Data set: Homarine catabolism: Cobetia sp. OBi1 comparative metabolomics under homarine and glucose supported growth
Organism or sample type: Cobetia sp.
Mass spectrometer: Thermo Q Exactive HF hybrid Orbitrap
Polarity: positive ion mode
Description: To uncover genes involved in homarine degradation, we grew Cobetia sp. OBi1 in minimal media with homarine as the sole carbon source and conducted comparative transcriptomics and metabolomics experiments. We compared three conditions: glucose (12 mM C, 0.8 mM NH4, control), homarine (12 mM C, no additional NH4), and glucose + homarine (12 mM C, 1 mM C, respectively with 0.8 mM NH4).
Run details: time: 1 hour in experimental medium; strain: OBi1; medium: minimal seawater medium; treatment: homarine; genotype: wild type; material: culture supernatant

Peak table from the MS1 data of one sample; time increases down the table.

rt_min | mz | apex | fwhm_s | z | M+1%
0.79 | 136.112 | 1.9e4 | 9 | - | -
0.80 | 126.078 | 2.8e4 | 16 | - | -
0.80 | 174.113 | 2.2e4 | 9 | - | -
0.80 | 240.233 | 1.8e4 | 15 | - | -
0.82 | 316.285 | 2.7e4 | 47 | - | -
0.82 | 130.061 | 2.0e4 | 14 | - | -
0.82 | 106.066 | 1.9e4 | 13 | - | -
0.82 | 211.144 | 1.8e4 | 7 | - | -
0.83 | 105.045 | 6.1e4 | 9 | - | -
0.83 | 162.103 | 2.2e4 | 40 | - | -
0.85 | 177.114 | 2.6e4 | 48 | - | -
0.85 | 365.317 | 2.5e4 | 57 | - | -
0.85 | 164.107 | 2.3e4 | 28 | - | -
0.85 | 330.264 | 2.1e4 | 35 | - | -
0.86 | 195.123 | 3.6e4 | 6 | - | -
0.86 | 227.482 | 2.2e4 | 5 | - | -
0.86 | 154.087 | 2.1e4 | 34 | - | -
0.86 | 334.311 | 2.0e4 | 8 | - | -
0.88 | 368.099 | 6.0e4 | 72 | - | -
0.88 | 187.144 | 2.1e4 | 15 | - | -
0.93 | 154.123 | 2.0e4 | 7 | - | -
0.94 | 81.045 | 1.5e5 | 69 | - | -
0.94 | 343.174 | 2.4e4 | 26 | - | -
0.96 | 231.251 | 2.3e4 | 12 | - | -
0.96 | 377.144 | 2.1e4 | 16 | - | -
0.96 | 158.986 | 2.1e4 | 18 | - | -
0.97 | 149.082 | 3.5e4 | 84 | - | -
0.97 | 295.026 | 2.4e4 | 65 | - | -
0.97 | 167.107 | 2.2e4 | 5 | - | -
0.97 | 165.103 | 2.2e4 | 43 | - | -
0.97 | 398.041 | 2.0e4 | 12 | - | -
0.97 | 153.102 | 2.0e4 | 35 | - | -
0.97 | 437.346 | 1.9e4 | 24 | - | -
0.97 | 204.124 | 1.8e4 | 12 | - | -
0.99 | 105.045 | 6.2e4 | 10 | - | -
0.99 | 71.069 | 2.6e4 | 37 | - | -
0.99 | 229.200 | 2.3e4 | 19 | - | -
0.99 | 143.118 | 1.9e4 | 5 | - | -
0.99 | 129.077 | 1.9e4 | 19 | - | -
1.00 | 100.113 | 1.8e5 | 16 | - | -
1.00 | 360.180 | 8.3e4 | 85 | - | -
1.00 | 336.327 | 5.4e4 | 97 | - | -
1.00 | 107.086 | 1.9e4 | 13 | - | -
1.02 | 302.115 | 5.5e4 | 69 | - | -
1.02 | 189.114 | 2.8e4 | 77 | - | -
1.02 | 500.190 | 2.2e4 | 6 | - | -
1.02 | 180.102 | 1.9e4 | 8 | - | -
1.04 | 98.097 | 1.5e5 | 18 | - | -
1.04 | 159.031 | 2.4e4 | 31 | - | -
1.04 | 127.123 | 2.0e4 | 21 | - | -
1.04 | 354.337 | 2.0e4 | 16 | - | -
1.04 | 288.113 | 1.9e4 | 18 | - | -
1.05 | 521.359 | 2.3e4 | 23 | - | -
1.05 | 313.176 | 2.3e4 | 66 | - | -
1.05 | 227.473 | 1.9e4 | 10 | - | -
1.07 | 478.208 | 3.0e4 | 66 | - | -
1.07 | 145.097 | 2.3e4 | 36 | - | -
1.07 | 103.095 | 2.2e4 | 21 | - | -
1.07 | 84.045 | 1.8e4 | 15 | - | -
1.08 | 355.935 | 2.3e4 | 49 | - | -
1.08 | 183.010 | 2.1e4 | 53 | - | -
1.08 | 399.395 | 1.9e4 | 30 | - | -
1.08 | 344.299 | 1.9e4 | 16 | - | -
1.11 | 359.205 | 2.2e4 | 15 | - | -
1.11 | 97.065 | 2.2e4 | 20 | - | -
1.13 | 431.385 | 2.6e4 | 81 | - | -
1.13 | 210.029 | 2.3e4 | 31 | - | -
1.13 | 100.040 | 2.0e4 | 23 | - | -
1.13 | 142.004 | 1.8e4 | 9 | - | -
1.15 | 292.015 | 8.9e4 | 82 | - | -
1.15 | 200.969 | 2.2e4 | 31 | - | -
1.15 | 229.073 | 2.1e4 | 22 | - | -
1.15 | 398.995 | 1.8e4 | 11 | - | -
1.18 | 138.092 | 2.3e4 | 48 | - | -
1.18 | 187.087 | 2.0e4 | 42 | - | -
1.18 | 187.127 | 1.9e4 | 8 | - | -
1.19 | 86.061 | 1.9e5 | 43 | - | -
1.19 | 354.052 | 5.7e4 | 65 | - | -
1.19 | 93.045 | 4.1e4 | 96 | - | -
1.19 | 128.144 | 1.9e4 | 18 | - | -
1.21 | 89.108 | 1.9e5 | 27 | - | -
1.21 | 214.984 | 3.2e4 | 81 | - | -
1.21 | 231.077 | 2.1e4 | 43 | - | -
1.21 | 256.166 | 1.9e4 | 25 | - | -
1.23 | 353.937 | 5.2e4 | 72 | - | -
1.23 | 82.053 | 3.4e4 | 81 | - | -
1.23 | 358.130 | 3.2e4 | 33 | - | -
1.23 | 170.118 | 2.8e4 | 71 | - | -
1.23 | 384.359 | 2.5e4 | 53 | - | -
1.23 | 270.148 | 2.3e4 | 6 | - | -
1.23 | 172.097 | 2.2e4 | 24 | - | -
1.23 | 312.041 | 2.1e4 | 40 | - | -
1.24 | 240.105 | 5.2e4 | 18 | - | -
1.24 | 62.983 | 3.0e4 | 15 | - | -
1.24 | 358.234 | 2.2e4 | 14 | - | -
1.24 | 428.207 | 1.9e4 | 16 | - | -
1.26 | 449.338 | 5.2e4 | 35 | - | -
1.27 | 126.078 | 2.8e4 | 30 | - | -
1.27 | 127.062 | 2.2e4 | 26 | - | -
1.27 | 219.048 | 1.9e4 | 6 | - | -
1.27 | 180.102 | 1.8e4 | 14 | - | -
1.29 | 258.280 | 2.5e4 | 76 | - | -
1.29 | 316.285 | 2.1e4 | 12 | - | -
1.30 | 262.092 | 6.5e4 | 99 | - | -
1.30 | 139.050 | 3.2e4 | 78 | - | -
1.30 | 136.112 | 2.0e4 | 21 | - | -
1.30 | 156.150 | 1.9e4 | 36 | - | -
1.30 | 537.166 | 1.8e4 | 22 | - | -
1.32 | 499.188 | 8.5e4 | 70 | - | -
1.32 | 105.045 | 6.5e4 | 6 | - | -
1.32 | 323.057 | 2.3e4 | 12 | - | -
1.32 | 101.060 | 2.0e4 | 16 | - | -
1.33 | 313.997 | 2.9e4 | 66 | - | -
1.33 | 75.094 | 2.3e4 | 35 | - | -
1.33 | 251.985 | 2.1e4 | 27 | - | -
1.35 | 279.060 | 2.8e4 | 79 | - | -
1.35 | 663.454 | 2.2e4 | 45 | - | -
1.36 | 263.084 | 4.0e4 | 29 | - | -
1.36 | 399.109 | 3.5e4 | 33 | - | -
1.36 | 318.301 | 2.2e4 | 64 | - | -
1.36 | 227.464 | 2.1e4 | 8 | - | -
1.36 | 187.145 | 2.0e4 | 22 | - | -
1.36 | 120.056 | 2.0e4 | 24 | - | -
1.36 | 359.205 | 1.9e4 | 7 | - | -
1.36 | 154.098 | 1.8e4 | 4 | - | -
1.38 | 472.177 | 3.1e4 | 77 | - | -
1.38 | 156.139 | 2.8e4 | 17 | - | -
1.38 | 275.278 | 2.4e4 | 41 | - | -
1.38 | 340.084 | 2.4e4 | 41 | - | -
1.38 | 124.076 | 2.2e4 | 34 | - | -
1.38 | 262.238 | 1.8e4 | 6 | - | -
1.40 | 279.124 | 4.7e4 | 88 | - | -
1.40 | 302.306 | 3.0e4 | 76 | - | -
1.40 | 261.121 | 2.5e4 | 51 | - | -
1.43 | 164.107 | 2.4e4 | 6 | - | -
1.44 | 370.148 | 4.3e4 | 8 | - | -
1.44 | 628.195 | 2.9e4 | 4 | - | -
1.44 | 420.215 | 2.2e4 | 24 | - | -
1.46 | 342.117 | 6.9e4 | 9 | - | -
1.46 | 440.153 | 5.8e4 | 9 | - | -
1.46 | 412.121 | 3.7e4 | 5 | - | -
1.46 | 150.092 | 2.1e4 | 10 | - | -
1.47 | 386.153 | 1.0e5 | 9 | 1 | 30
1.47 | 326.085 | 4.4e4 | 10 | - | -
1.47 | 169.086 | 3.8e4 | 11 | - | -
1.47 | 389.112 | 2.8e4 | 5 | - | -
1.49 | 354.170 | 5.4e4 | 6 | - | -
1.49 | 356.186 | 3.9e4 | 7 | - | -
1.49 | 319.139 | 3.0e4 | 5 | - | -
1.50 | 356.222 | 1.7e5 | 7 | 1 | 28
1.50 | 370.202 | 1.0e5 | 7 | - | -
1.50 | 341.218 | 6.8e4 | 7 | - | -
1.50 | 352.212 | 6.7e4 | 10 | - | -
1.50 | 236.165 | 5.7e4 | 37 | - | -
1.50 | 269.175 | 5.0e4 | 12 | - | -
1.50 | 356.243 | 4.2e4 | 8 | - | -
1.50 | 364.197 | 3.7e4 | 7 | - | -
1.50 | 466.078 | 3.6e4 | 9 | - | -
1.50 | 474.269 | 3.6e4 | 7 | - | -
1.52 | 341.186 | 1.3e5 | 8 | 1 | 34
1.52 | 386.196 | 8.7e4 | 7 | - | -
1.52 | 422.143 | 6.9e4 | 8 | - | -
1.52 | 336.181 | 4.7e4 | 14 | - | -
1.52 | 295.133 | 4.7e4 | 12 | - | -
1.52 | 378.191 | 2.0e4 | 5 | - | -
1.54 | 292.100 | 1.8e5 | 7 | 1 | 15
1.54 | 305.115 | 1.8e5 | 8 | - | -
1.54 | 415.212 | 1.5e5 | 14 | - | -
1.54 | 314.085 | 1.1e5 | 7 | - | -
1.54 | 338.197 | 8.5e4 | 8 | - | -
1.54 | 141.030 | 8.0e4 | 7 | - | -
1.54 | 321.089 | 7.1e4 | 10 | - | -
1.54 | 388.158 | 3.8e4 | 7 | - | -
1.54 | 227.458 | 3.2e4 | 13 | - | -
1.54 | 147.081 | 2.2e4 | 11 | - | -
1.55 | 279.102 | 1.7e5 | 8 | - | -
1.55 | 297.112 | 1.6e5 | 10 | - | -
1.55 | 263.107 | 1.5e5 | 6 | - | -
1.55 | 308.186 | 1.0e5 | 16 | - | -
1.55 | 314.233 | 5.5e4 | 17 | - | -
1.55 | 235.112 | 5.5e4 | 7 | - | -
1.55 | 310.202 | 4.6e4 | 23 | - | -
1.55 | 306.155 | 3.7e4 | 6 | - | -
1.55 | 364.212 | 3.2e4 | 11 | - | -
1.55 | 354.228 | 2.8e4 | 7 | - | -
1.57 | 313.155 | 1.4e5 | 8 | 1 | 20
1.57 | 293.058 | 1.3e5 | 7 | - | -
1.57 | 473.265 | 1.2e5 | 12 | - | -
1.57 | 358.165 | 1.2e5 | 9 | - | -
1.57 | 219.101 | 1.0e5 | 7 | - | -
1.57 | 314.139 | 9.3e4 | 4 | - | -
1.57 | 247.133 | 7.9e4 | 15 | - | -
1.57 | 322.202 | 6.3e4 | 26 | - | -
1.57 | 277.144 | 5.3e4 | 14 | - | -
1.57 | 278.118 | 5.2e4 | 6 | - | -
1.57 | 350.197 | 4.6e4 | 18 | - | -
1.57 | 340.212 | 4.5e4 | 11 | - | -
1.57 | 302.233 | 4.3e4 | 5 | - | -
1.57 | 317.139 | 4.3e4 | 11 | - | -
1.57 | 273.149 | 4.0e4 | 13 | - | -
